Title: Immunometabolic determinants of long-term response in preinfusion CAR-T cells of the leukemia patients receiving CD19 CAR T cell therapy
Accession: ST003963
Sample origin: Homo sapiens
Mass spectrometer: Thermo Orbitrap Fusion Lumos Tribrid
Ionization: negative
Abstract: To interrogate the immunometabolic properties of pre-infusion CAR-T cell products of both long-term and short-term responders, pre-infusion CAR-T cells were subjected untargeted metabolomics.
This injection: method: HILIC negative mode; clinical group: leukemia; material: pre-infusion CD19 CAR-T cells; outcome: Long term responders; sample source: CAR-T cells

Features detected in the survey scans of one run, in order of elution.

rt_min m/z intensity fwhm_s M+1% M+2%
7.46 157.9706 5.0e4 15 - -
7.47 73.0295 2.2e5 8 - -
7.47 108.0125 9.0e4 5 - -
7.47 190.0155 8.6e4 5 - -
7.47 175.0247 8.5e4 5 - -
7.47 266.0816 4.0e4 8 - -
7.49 194.9399 5.8e4 31 - -
7.49 436.8689 3.5e4 18 - -
7.50 358.9459 1.6e5 18 - -
7.50 131.0350 1.6e5 21 - -
7.50 276.9427 1.5e5 26 - -
7.50 91.0301 1.5e5 4 - -
7.50 418.9128 1.3e5 19 - -
7.50 396.9306 1.1e5 29 - -
7.50 141.0228 8.5e4 15 - -
7.50 236.9528 6.2e4 29 - -
7.50 440.8945 5.3e4 13 - -
7.50 418.9671 4.5e4 16 - -
7.50 89.8136 4.3e4 5 - -
7.50 297.2435 4.2e4 101 - -
7.50 442.9488 3.6e4 17 - -
7.50 578.8386 3.1e4 12 - -
7.50 227.1647 3.0e4 28 - -
7.50 518.8716 3.0e4 14 - -
7.51 358.8916 8.9e4 19 20 -
7.52 336.9640 9.3e4 27 - -
7.53 88.0040 2.3e5 31 - -
7.53 133.0142 1.5e5 2 - -
7.53 129.0557 1.6e5 5 - -
7.53 91.0301 1.3e5 5 - -
7.53 496.8901 3.0e4 24 - -
7.55 336.9097 1.7e5 29 - -
7.56 200.9871 3.3e4 3 - -
7.57 202.0898 3.0e5 3 - -
7.59 170.0434 3.9e4 7 - -
7.59 124.0040 3.1e4 6 - -
7.60 293.0031 3.9e4 112 - -
7.60 275.0538 3.6e4 8 - -
7.61 72.9931 2.3e5 21 - -
7.61 255.9606 4.2e4 28 - -
